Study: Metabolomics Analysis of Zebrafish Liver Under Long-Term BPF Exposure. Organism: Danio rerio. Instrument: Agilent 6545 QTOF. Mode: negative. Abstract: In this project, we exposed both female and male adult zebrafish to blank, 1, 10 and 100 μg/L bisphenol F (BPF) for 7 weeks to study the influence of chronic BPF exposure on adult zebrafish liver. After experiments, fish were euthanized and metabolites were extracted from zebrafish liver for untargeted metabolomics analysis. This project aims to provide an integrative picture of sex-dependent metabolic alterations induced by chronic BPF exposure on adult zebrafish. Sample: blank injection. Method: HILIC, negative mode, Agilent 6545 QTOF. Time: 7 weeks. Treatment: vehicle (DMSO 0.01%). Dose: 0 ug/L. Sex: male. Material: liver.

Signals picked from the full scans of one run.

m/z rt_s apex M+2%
343.1 147 3.8e2 -
474.8 149 4.9e2 -
256.2 149 4.7e2 -
293.2 149 4.2e2 -
101.0 149 3.6e2 -
272.9 149 3.3e2 -
411.1 149 3.1e2 -
414.9 150 4.5e2 -
75.0 160 5.6e2 -
273.1 160 3.9e2 -
236.0 161 1.7e3 -
97.0 164 6.1e2 -
93.0 164 3.0e2 -
966.0 166 2.9e2 -
134.0 170 1.7e3 -
143.1 170 5.0e2 -
183.0 170 3.8e2 -
115.1 172 7.3e2 -
395.0 172 5.1e2 -
221.0 174 1.9e3 -
149.0 175 3.4e2 -
91.0 176 8.1e2 -
117.0 177 1.2e3 -
263.0 177 6.7e2 -
105.9 177 3.3e2 -
166.0 179 2.5e4 4
418.0 179 4.7e2 -
256.2 179 3.3e2 -
340.0 180 1.4e3 -
87.0 183 4.5e2 -
195.9 184 3.0e2 -
311.2 185 6.9e2 -
143.1 185 5.6e2 -
256.2 185 3.3e2 -
297.2 188 4.7e2 -
115.1 189 6.6e2 -
97.0 189 5.1e2 -
210.0 190 7.6e2 -
111.0 191 8.2e2 -
411.1 191 3.4e2 -
196.0 192 9.2e2 -
157.1 192 4.6e2 -
485.1 193 3.6e2 -
97.0 194 6.4e2 -
293.2 194 4.8e2 -
87.0 194 4.3e2 -
101.1 195 4.3e2 -
105.9 196 3.2e2 -
237.1 199 8.6e2 -
157.1 199 5.1e2 -
197.0 201 3.7e2 -
210.9 203 3.5e2 -
392.1 203 3.1e2 -
89.0 204 5.0e3 -
499.1 204 3.1e2 -
208.9 205 6.0e2 -
293.2 205 4.9e2 -
136.0 205 3.2e2 -
218.1 206 1.0e3 -
135.0 206 4.7e2 -
97.0 207 6.6e2 -
101.1 207 4.9e2 -
85.0 207 2.9e2 -
335.9 210 4.0e2 -
177.0 212 9.1e2 -
474.8 212 3.8e2 -
272.9 213 4.3e2 -
145.0 214 6.3e2 -
160.1 214 5.4e2 -
173.0 215 3.4e2 -
157.1 216 5.0e2 -
351.0 216 3.3e2 -
293.1 217 3.8e2 -
101.0 219 3.3e2 -
256.2 219 3.1e2 -
338.9 221 3.0e2 -
175.0 222 3.3e2 -
143.1 224 4.5e2 -
414.9 225 4.6e2 -
152.0 226 4.3e3 -
113.0 226 6.1e2 -
293.2 226 4.8e2 -
85.0 226 3.8e2 -
227.0 228 1.3e3 -
129.0 228 1.2e3 -
99.0 228 9.3e2 -
97.0 228 5.1e2 -
85.0 229 3.0e2 -
111.0 231 4.1e2 -
373.0 231 3.6e2 -
173.0 232 1.0e3 -
175.0 232 3.4e2 -
229.0 233 4.7e2 -
164.1 234 8.4e2 -
338.0 234 4.9e2 -
232.9 235 5.6e2 -
89.0 238 5.2e2 -
140.1 238 3.4e2 -
87.0 240 4.7e2 -
143.1 240 4.3e2 -
162.1 243 5.0e2 -
87.0 243 3.4e2 -
123.9 243 3.2e2 -
178.1 244 3.5e3 -
169.1 244 1.7e3 -
116.1 244 1.6e3 -
293.2 245 6.7e2 -
118.1 245 4.1e2 -
143.1 246 3.7e2 -
283.3 247 8.6e2 -
238.1 247 2.9e2 -
384.2 248 3.5e2 -
157.1 248 3.5e2 -
130.1 249 2.7e3 -
267.1 249 2.3e3 -
135.0 249 1.7e3 -
143.1 250 3.7e2 -
188.1 250 3.1e2 -
158.1 251 4.0e2 -
160.1 251 4.4e2 -
105.9 254 3.3e2 -
123.9 254 2.9e2 -
272.9 255 4.0e2 -
320.1 258 5.4e2 -
411.1 259 3.3e2 -
207.1 260 8.1e2 -
474.8 260 3.9e2 -
304.1 261 5.5e2 -
335.9 262 3.2e2 -
293.1 263 3.9e2 -
325.2 265 4.4e2 -
396.9 267 3.3e2 -
414.9 268 4.4e2 -
219.0 269 3.9e2 -
126.0 269 3.5e2 -
91.0 270 1.9e3 -
256.1 270 4.8e2 -
343.1 271 8.1e2 -
206.1 271 5.5e2 -
80.0 271 3.8e2 -
196.0 273 4.4e2 -
141.0 273 4.2e2 -
376.9 273 3.7e2 -
173.0 273 3.4e2 -
125.0 274 1.6e4 -
128.0 274 6.0e3 -
302.0 274 1.8e3 -
299.0 274 1.2e3 -
127.0 274 5.3e2 -
144.0 275 6.5e2 -
189.0 276 2.9e3 -
146.0 276 2.1e3 -
138.0 276 1.1e3 -
151.0 276 1.0e3 -
179.1 277 1.7e3 -
148.0 277 6.8e2 -
162.1 278 6.3e2 -
322.0 278 5.4e2 -
97.0 278 4.6e2 -
143.0 278 4.1e2 -
187.1 278 3.8e2 -
157.1 279 3.3e2 -
336.9 280 1.3e3 -
203.1 280 3.9e2 -
102.1 280 3.4e2 -
175.0 281 3.7e2 -
87.0 281 3.5e2 -
335.9 281 3.2e2 -
157.1 282 3.7e2 -
330.9 284 4.8e2 -
80.9 285 4.5e3 -
78.9 285 3.5e3 -
252.9 285 2.4e3 -
254.9 285 2.1e3 -
332.9 285 5.2e2 -
101.0 285 3.1e2 -
97.0 286 5.7e2 -
171.0 287 1.1e3 -
396.9 289 3.5e2 -
311.1 290 5.9e2 -
229.1 290 4.9e2 -
335.9 290 3.4e2 -
153.0 291 1.2e3 -
154.9 291 1.2e3 -
215.1 291 6.1e2 -
184.1 291 5.4e2 -
327.0 291 4.3e2 -
256.2 291 2.9e2 -
311.2 292 4.6e2 -
474.8 292 3.7e2 -
173.0 293 6.1e3 8
211.0 293 1.5e3 -
414.9 293 4.1e2 -
293.0 293 4.0e2 -
105.9 293 3.0e2 -
290.0 294 5.5e2 -
89.0 295 3.6e2 -
116.1 296 1.4e3 -
171.1 298 7.7e2 -
114.1 299 1.2e3 -
286.9 300 1.1e3 -
125.9 300 5.5e2 -
348.9 300 5.3e2 -
246.1 300 4.9e2 -
211.9 300 3.3e2 -
97.0 301 3.4e3 -
99.0 301 1.5e3 -
282.1 301 6.0e2 -
346.9 301 5.9e2 -
227.0 302 5.1e2 -
288.9 302 4.2e2 -
208.9 303 8.0e3 -
210.9 303 3.4e3 -
123.9 303 6.3e2 -
131.0 303 5.0e2 -
134.9 303 2.9e2 -
179.1 307 4.8e2 -
157.1 307 3.8e2 -
138.0 308 8.8e2 -
143.1 309 4.3e2 -
135.0 310 1.8e3 -
258.9 311 4.2e2 -
129.0 311 4.1e2 -
336.9 314 1.1e3 -
311.2 314 4.5e2 -
339.9 315 5.2e2 -
414.9 315 3.5e2 -
474.8 315 2.9e2 -
293.2 316 4.8e2 -
173.0 317 2.0e3 -
140.1 317 4.2e2 -
136.0 317 3.1e2 -
343.1 317 3.0e2 -
96.0 318 9.7e2 -
305.0 318 5.6e2 -
560.9 318 3.6e2 -
179.1 319 9.4e2 -
131.0 319 5.1e2 -
88.0 319 4.8e2 -
89.0 321 3.3e2 -
180.1 322 1.1e3 -
354.0 322 1.1e3 -
194.9 325 1.6e3 -
232.9 325 1.5e3 -
165.0 325 7.6e2 -
325.2 325 3.0e2 -
173.0 326 9.2e3 7
154.9 326 1.5e3 -
292.9 327 5.8e2 -
280.1 327 4.9e2 -
97.0 328 6.2e2 -
252.1 328 4.8e2 -
95.0 329 1.7e4 -
77.0 329 1.1e3 -
310.9 329 6.9e2 -
135.0 330 1.1e4 -
309.0 330 1.1e3 -
317.0 330 4.7e2 -
239.0 331 6.1e2 -
335.0 332 5.6e2 -
102.1 332 4.8e2 -
168.1 332 4.2e2 -
89.0 334 2.1e3 -
167.0 336 2.7e3 -
129.0 336 4.1e2 -
154.0 337 8.7e2 -
299.0 337 3.1e2 -
157.1 338 3.5e2 -
149.0 339 3.2e2 -
89.0 340 4.7e3 -
101.0 340 1.2e3 -
403.0 341 1.1e3 -
215.1 341 6.3e2 -
391.1 341 5.1e2 -
385.0 341 4.5e2 -
203.1 342 6.2e4 1
171.0 342 5.2e2 -
201.0 342 3.7e2 -
383.1 343 1.3e3 -
377.0 343 3.9e2 -
143.1 343 3.8e2 -
99.0 344 8.2e2 -
245.0 349 2.4e3 -
89.0 350 5.0e3 -
311.1 350 4.3e2 -
169.1 351 3.7e2 -
784.1 352 4.3e2 -
85.0 352 3.2e2 -
239.0 353 4.3e2 -
149.0 353 4.0e2 -
210.9 353 3.0e2 -
217.0 354 7.8e2 -
349.2 354 4.5e2 -
87.0 354 4.4e2 -
317.0 354 3.5e2 -
360.0 354 3.5e2 -
439.0 354 3.3e2 -
473.2 354 2.9e2 -
89.0 355 7.4e3 -
215.0 355 2.3e3 -
361.0 355 1.6e3 -
367.1 355 7.4e2 -
299.0 355 4.3e2 -
173.0 355 3.8e2 -
179.1 356 1.1e4 -
119.0 356 4.0e3 -
359.1 356 3.1e3 -
161.0 356 2.2e3 -
113.0 356 2.0e3 -
71.0 356 1.9e3 -
195.1 357 3.3e3 -
101.0 357 1.6e3 -
143.0 357 1.1e3 -
131.0 357 4.9e2 -
225.1 357 3.3e2 -
209.0 358 4.1e2 -
245.1 358 3.9e2 -
104.0 359 5.5e3 -
191.0 359 8.8e2 -
298.1 361 7.0e3 -
165.0 361 1.0e3 -
310.1 361 8.9e2 -
118.1 362 1.1e4 -
383.1 362 5.5e2 -
292.0 363 2.9e3 -
130.1 363 2.2e3 -
232.9 363 1.0e3 -
157.1 363 3.7e2 -
74.0 363 3.7e2 -
105.9 363 3.2e2 -
88.0 364 3.6e3 -
304.1 365 9.8e2 -
87.0 366 4.1e2 -
175.0 367 1.8e3 -
376.0 367 9.1e2 -
499.1 370 6.6e2 -
318.1 371 1.2e3 -
171.0 371 8.7e2 -
124.0 372 1.1e5 3
80.0 372 2.7e3 -
999.1 372 3.5e2 -
249.0 373 8.3e3 8
624.1 373 4.8e2 -
874.1 374 4.7e2 -
749.1 374 4.4e2 -
298.0 381 5.8e3 14
195.1 381 2.1e3 -
271.0 381 6.4e2 -
808.1 381 5.8e2 -
403.6 381 5.5e2 -
376.0 382 9.8e2 -
283.3 382 6.7e2 -
194.9 383 1.3e3 -
208.9 383 3.9e2 -
293.1 383 3.0e2 -
103.0 384 3.7e2 -
215.1 384 3.6e2 -
143.1 385 3.2e2 -
173.0 387 3.4e2 -
128.0 388 3.1e2 -
145.1 389 1.7e4 -
319.0 389 3.5e3 -
154.1 389 2.2e3 -
313.1 389 7.2e2 -
127.1 389 5.8e2 -
291.1 389 5.0e2 -
165.0 389 4.6e2 -
101.0 391 4.1e2 -
131.0 394 4.4e3 -
305.0 395 1.3e3 -
113.0 395 4.0e2 -
237.1 395 3.8e2 -
232.9 398 1.4e3 -
341.1 398 4.9e2 -
473.2 398 4.9e2 -
173.0 399 8.2e3 -
154.9 399 1.6e3 -
293.1 399 4.0e2 -
101.0 399 3.0e2 -
191.0 400 1.5e3 -
310.9 400 4.8e2 -
293.0 400 4.0e2 -
560.9 400 3.2e2 -
161.0 401 1.6e3 -
129.0 401 5.8e2 -
87.0 401 4.2e2 -
104.0 402 1.6e3 -
278.0 402 7.1e2 -
124.0 402 4.5e2 -
209.0 403 5.8e2 -
286.1 404 4.0e2 -
175.0 405 1.2e3 -
346.1 406 6.2e3 -
424.0 406 8.6e2 -
520.0 406 4.4e2 -
85.0 406 3.0e2 -
179.1 407 4.8e2 -
173.0 407 3.4e2 -
157.1 407 3.1e2 -
91.0 408 1.7e3 -
